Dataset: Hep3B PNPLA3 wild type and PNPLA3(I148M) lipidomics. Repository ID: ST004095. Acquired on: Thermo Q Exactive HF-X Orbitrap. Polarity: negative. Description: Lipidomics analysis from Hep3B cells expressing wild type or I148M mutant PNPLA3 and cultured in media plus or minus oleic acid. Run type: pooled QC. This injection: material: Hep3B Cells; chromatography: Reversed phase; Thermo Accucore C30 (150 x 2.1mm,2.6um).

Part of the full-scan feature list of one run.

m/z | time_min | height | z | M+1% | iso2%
426.4033 | 12.18 | 4.9e4 | - | - | -
1032.4721 | 12.18 | 4.0e4 | - | - | -
483.4420 | 12.19 | 1.0e5 | - | - | -
903.5182 | 12.19 | 9.6e4 | - | - | -
967.5540 | 12.19 | 4.4e4 | - | - | -
815.6040 | 12.21 | 2.3e5 | - | - | -
248.9727 | 12.21 | 2.2e5 | - | - | -
762.5370 | 12.21 | 1.4e5 | - | - | -
299.9190 | 12.21 | 1.2e5 | - | - | -
280.9830 | 12.21 | 6.0e4 | - | - | -
1025.1612 | 12.21 | 5.3e4 | 1 | 85 | -
264.9344 | 12.21 | 4.9e4 | - | - | -
242.9433 | 12.22 | 1.7e5 | - | - | -
880.5327 | 12.22 | 1.6e5 | 1 | 41 | -
970.5018 | 12.22 | 8.2e4 | 1 | 55 | -
897.5028 | 12.22 | 8.1e4 | - | - | -
930.6239 | 12.22 | 7.1e4 | 1 | 64 | -
715.6126 | 12.22 | 6.2e4 | - | - | -
664.5144 | 12.22 | 4.2e4 | - | - | -
902.5149 | 12.24 | 1.7e5 | - | - | -
903.6023 | 12.24 | 4.6e4 | - | - | -
904.5264 | 12.24 | 4.3e4 | - | - | -
825.6343 | 12.25 | 2.4e5 | - | - | -
329.0326 | 12.25 | 1.2e5 | - | - | -
271.0160 | 12.25 | 1.1e5 | - | - | -
795.5870 | 12.25 | 6.0e4 | - | - | -
774.6382 | 12.25 | 4.1e4 | - | - | -
765.5546 | 12.27 | 5.7e4 | - | - | -
230.9859 | 12.27 | 4.4e4 | - | - | -
212.9788 | 12.28 | 2.7e5 | - | - | -
300.0965 | 12.28 | 9.2e4 | - | - | -
902.5932 | 12.28 | 7.3e4 | - | - | -
800.5473 | 12.30 | 2.4e5 | - | - | -
952.5508 | 12.30 | 5.0e4 | - | - | -
316.9478 | 12.30 | 4.9e4 | - | - | -
226.9782 | 12.31 | 2.2e5 | - | - | -
769.5734 | 12.31 | 1.1e5 | - | - | -
203.0597 | 12.31 | 6.1e4 | - | - | -
645.4500 | 12.31 | 4.2e4 | - | - | -
877.6443 | 12.31 | 4.1e4 | - | - | -
799.5505 | 12.33 | 2.6e5 | - | - | -
698.5141 | 12.33 | 9.5e4 | 1 | 42 | -
690.5080 | 12.33 | 7.6e4 | - | - | -
228.9054 | 12.33 | 5.5e4 | - | - | -
960.6635 | 12.33 | 4.6e4 | - | - | -
407.1688 | 12.34 | 6.2e4 | - | - | -
822.5268 | 12.34 | 4.7e4 | - | - | -
378.9185 | 12.34 | 4.0e4 | - | - | -
344.9790 | 12.36 | 8.3e4 | - | - | -
964.5511 | 12.36 | 8.2e4 | - | - | -
770.5748 | 12.36 | 7.4e4 | - | - | -
207.0883 | 12.36 | 5.2e4 | - | - | -
812.5819 | 12.37 | 3.0e5 | - | - | -
795.6358 | 12.37 | 1.1e5 | - | - | -
724.5297 | 12.37 | 8.2e4 | - | - | -
864.5742 | 12.37 | 7.1e4 | - | - | -
1207.7680 | 12.37 | 6.8e4 | - | - | -
911.5732 | 12.39 | 1.2e5 | - | - | -
495.4783 | 12.39 | 7.6e4 | - | - | -
910.5785 | 12.39 | 6.9e4 | - | - | -
598.4973 | 12.39 | 6.6e4 | - | - | -
762.5663 | 12.40 | 2.9e5 | - | - | -
946.5800 | 12.40 | 1.9e5 | - | - | -
905.5592 | 12.40 | 8.9e4 | - | - | -
801.6140 | 12.42 | 2.4e5 | - | - | -
914.5358 | 12.42 | 2.1e5 | 1 | 63 | -
788.5812 | 12.42 | 1.1e5 | - | - | -
717.5282 | 12.43 | 2.0e5 | - | - | -
1511.1660 | 12.43 | 1.9e5 | - | - | -
562.5200 | 12.43 | 1.6e5 | - | - | -
778.9713 | 12.45 | 3.4e5 | - | - | -
908.5205 | 12.45 | 3.1e5 | - | - | -
1615.1698 | 12.45 | 2.0e5 | - | - | -
1500.0994 | 12.46 | 2.4e5 | - | - | -
784.9327 | 12.46 | 2.4e5 | - | - | -
769.5436 | 12.46 | 1.5e5 | - | - | -
1606.1248 | 12.48 | 3.2e5 | 1 | 87 | -
1640.1829 | 12.48 | 2.6e5 | 1 | 106 | -
772.2695 | 12.48 | 2.4e5 | - | - | -
1647.1419 | 12.49 | 2.8e5 | - | - | -
804.7428 | 12.51 | 3.8e5 | - | - | -
201.3946 | 12.52 | 3.2e5 | - | - | -
796.5480 | 12.52 | 3.0e5 | - | - | -
744.5212 | 12.52 | 2.8e5 | - | - | -
302.8296 | 12.52 | 2.7e5 | - | - | -
1526.1112 | 12.53 | 3.1e5 | 1 | 105 | -
201.4000 | 12.53 | 2.7e5 | - | - | -
453.4314 | 12.53 | 1.9e5 | - | - | -
918.5546 | 12.55 | 3.9e5 | - | - | -
744.5930 | 12.55 | 2.7e5 | - | - | -
807.5411 | 12.58 | 2.4e5 | - | - | -
886.6108 | 12.61 | 2.6e5 | - | - | -
888.5365 | 12.63 | 2.7e5 | - | - | -
207.8988 | 12.65 | 2.1e5 | - | - | -
831.1429 | 12.66 | 2.6e5 | - | - | -
207.9039 | 12.66 | 2.1e5 | - | - | -
966.5653 | 12.66 | 1.9e5 | - | - | -
207.6476 | 12.68 | 3.4e5 | - | - | -
649.5145 | 12.68 | 1.8e5 | - | - | -
824.6478 | 12.69 | 2.6e5 | - | - | -
